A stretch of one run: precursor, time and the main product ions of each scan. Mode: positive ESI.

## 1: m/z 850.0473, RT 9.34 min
m/z (Th)	intensity
117.089	8
175.131	5
233.173	7
299.927	10
543.957	8
563.965	5
675.974	7
807.998	100
808.996	13
850.040	41

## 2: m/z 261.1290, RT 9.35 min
m/z (Th)	intensity
89.059	16
123.120	17
200.200	18
204.135	14
219.123	8
234.074	18
238.877	23
245.128	10
256.885	10
261.130	100

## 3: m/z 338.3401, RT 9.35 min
m/z (Th)	intensity
95.087	100
123.115	59
139.107	50
151.038	65
181.042	50
191.176	60
197.041	74
242.053	55
260.121	60
321.309	59

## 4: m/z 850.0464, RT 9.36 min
m/z (Th)	intensity
117.089	8
233.180	9
299.932	6
471.954	7
563.966	10
655.970	9
675.987	12
808.000	100
809.010	24
850.050	52

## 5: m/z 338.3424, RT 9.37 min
m/z (Th)	intensity
125.094	20
135.122	20
241.248	21
262.013	16
273.885	23
277.169	15
303.307	17
317.911	23
321.328	16
338.346	100

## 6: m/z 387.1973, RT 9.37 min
m/z (Th)	intensity
165.131	13
225.107	14
235.176	16
245.228	21
246.106	19
265.177	14
341.209	15
385.246	27
385.293	25
387.199	100

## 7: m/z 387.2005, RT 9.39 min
m/z (Th)	intensity
137.059	10
173.072	7
183.060	7
197.048	10
241.099	6
252.262	8
253.020	7
337.844	7
385.251	24
387.200	100

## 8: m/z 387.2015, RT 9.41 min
m/z (Th)	intensity
113.055	15
211.241	15
309.179	11
330.172	11
340.339	18
349.255	9
352.172	13
385.198	13
385.249	49
387.200	100

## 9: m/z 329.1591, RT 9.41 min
m/z (Th)	intensity
97.062	15
217.040	14
282.271	29
283.152	17
327.246	50
329.156	100

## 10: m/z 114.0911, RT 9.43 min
m/z (Th)	intensity
113.070	15
114.092	100
114.295	2

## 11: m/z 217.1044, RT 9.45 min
m/z (Th)	intensity
117.960	13
176.055	5
201.112	13
217.106	100

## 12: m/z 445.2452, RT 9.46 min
m/z (Th)	intensity
151.043	47
169.079	39
173.141	41
199.090	40
223.054	36
248.152	29
327.186	29
399.242	70
443.285	32
443.333	100

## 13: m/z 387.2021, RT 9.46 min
m/z (Th)	intensity
151.147	55
223.054	45
255.122	76
261.180	47
283.141	35
311.187	50
335.874	68
367.218	35
377.020	43
385.249	100

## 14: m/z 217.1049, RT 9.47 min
m/z (Th)	intensity
156.097	9
159.970	8
187.996	10
199.099	11
217.102	100

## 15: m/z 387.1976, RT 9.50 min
m/z (Th)	intensity
75.932	31
285.229	10
326.026	9
328.996	11
341.184	14
351.865	13
362.846	9
385.187	13
385.262	19
387.202	100

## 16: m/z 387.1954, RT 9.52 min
m/z (Th)	intensity
167.060	17
169.091	24
287.113	21
295.177	17
324.175	23
327.196	21
328.273	13
385.250	43
385.287	32
387.200	100

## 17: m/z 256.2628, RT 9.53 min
m/z (Th)	intensity
91.053	22
181.155	20
197.155	16
209.113	16
239.150	24
256.260	100

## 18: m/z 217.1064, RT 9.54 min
m/z (Th)	intensity
133.929	11
151.947	6
152.974	11
171.952	8
174.988	5
201.044	6
215.015	7
217.104	100

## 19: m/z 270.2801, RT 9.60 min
m/z (Th)	intensity
135.116	6
180.096	4
233.144	3
251.200	14
253.110	6
254.139	7
270.281	100

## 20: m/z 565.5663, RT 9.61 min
m/z (Th)	intensity
125.080	10
281.295	17
282.281	83
283.279	25
299.304	19
309.323	15
310.313	67
311.318	31
327.338	18
565.571	100

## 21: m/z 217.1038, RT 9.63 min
m/z (Th)	intensity
174.203	4
191.075	19
217.105	100

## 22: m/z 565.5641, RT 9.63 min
m/z (Th)	intensity
281.297	19
282.278	98
283.283	35
299.305	24
300.312	8
309.323	28
310.309	49
327.334	23
507.298	9
565.560	100

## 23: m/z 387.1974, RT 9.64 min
m/z (Th)	intensity
133.111	25
147.121	23
167.102	13
223.115	34
279.192	31
299.076	18
339.352	14
385.257	54
387.201	100

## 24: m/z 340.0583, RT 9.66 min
m/z (Th)	intensity
239.120	11
253.217	10
254.279	13
263.164	16
274.024	20
298.311	10
312.078	19
320.030	15
338.345	33
340.058	100

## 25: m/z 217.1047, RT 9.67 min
m/z (Th)	intensity
157.977	13
159.035	11
159.972	14
182.088	8
193.959	9
199.976	16
217.103	100

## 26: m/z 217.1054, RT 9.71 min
m/z (Th)	intensity
104.072	6
159.072	7
177.093	10
178.016	7
182.131	4
217.102	100

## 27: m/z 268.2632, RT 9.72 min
m/z (Th)	intensity
117.087	19
123.114	13
151.077	10
156.081	15
163.081	20
191.066	9
195.143	12
238.917	13
243.912	10
268.262	100

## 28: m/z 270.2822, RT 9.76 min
m/z (Th)	intensity
113.096	5
161.095	11
211.052	8
229.072	8
237.158	7
251.201	7
253.135	10
255.091	9
268.141	7
270.279	100

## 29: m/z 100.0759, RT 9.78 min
m/z (Th)	intensity
99.056	16
100.076	100
100.427	9

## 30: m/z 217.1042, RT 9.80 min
m/z (Th)	intensity
97.101	21
116.001	13
169.950	13
194.990	15
217.103	100

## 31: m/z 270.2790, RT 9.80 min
m/z (Th)	intensity
113.063	76
123.109	70
166.095	76
211.197	49
228.044	54
229.047	100
229.234	65
240.920	70
268.253	66

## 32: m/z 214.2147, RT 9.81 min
m/z (Th)	intensity
174.076	15
214.211	100

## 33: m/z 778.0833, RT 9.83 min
m/z (Th)	intensity
337.942	6
409.974	7
469.968	9
541.975	7
561.966	9
693.999	100
695.005	19
736.042	22
737.026	6
738.087	6

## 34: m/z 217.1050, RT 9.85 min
m/z (Th)	intensity
149.094	24
183.260	5
217.103	100

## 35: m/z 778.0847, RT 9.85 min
m/z (Th)	intensity
225.920	11
256.967	12
317.937	10
409.937	14
541.959	9
561.976	10
693.993	100
694.982	14
736.050	34
778.085	38

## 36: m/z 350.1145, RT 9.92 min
m/z (Th)	intensity
227.033	10
228.018	12
229.016	8
268.062	100
269.061	9
270.060	35
309.086	94
310.090	11
311.087	26
350.110	5

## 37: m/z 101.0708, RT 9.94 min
m/z (Th)	intensity
101.070	100

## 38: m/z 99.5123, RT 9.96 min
m/z (Th)	intensity
74.974	4
87.002	15
88.004	36
88.899	3
89.001	40
92.949	31
97.010	100

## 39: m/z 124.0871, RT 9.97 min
m/z (Th)	intensity
97.993	8
102.958	6
104.953	12
105.948	6
113.965	20
115.939	6
115.964	47
116.973	35
117.964	6
124.088	100

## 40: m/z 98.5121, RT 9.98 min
m/z (Th)	intensity
87.003	72
89.048	40
90.950	64
97.007	100

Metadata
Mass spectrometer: maXis
Preparation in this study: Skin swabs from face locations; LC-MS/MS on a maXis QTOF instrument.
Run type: pooled QC
Study: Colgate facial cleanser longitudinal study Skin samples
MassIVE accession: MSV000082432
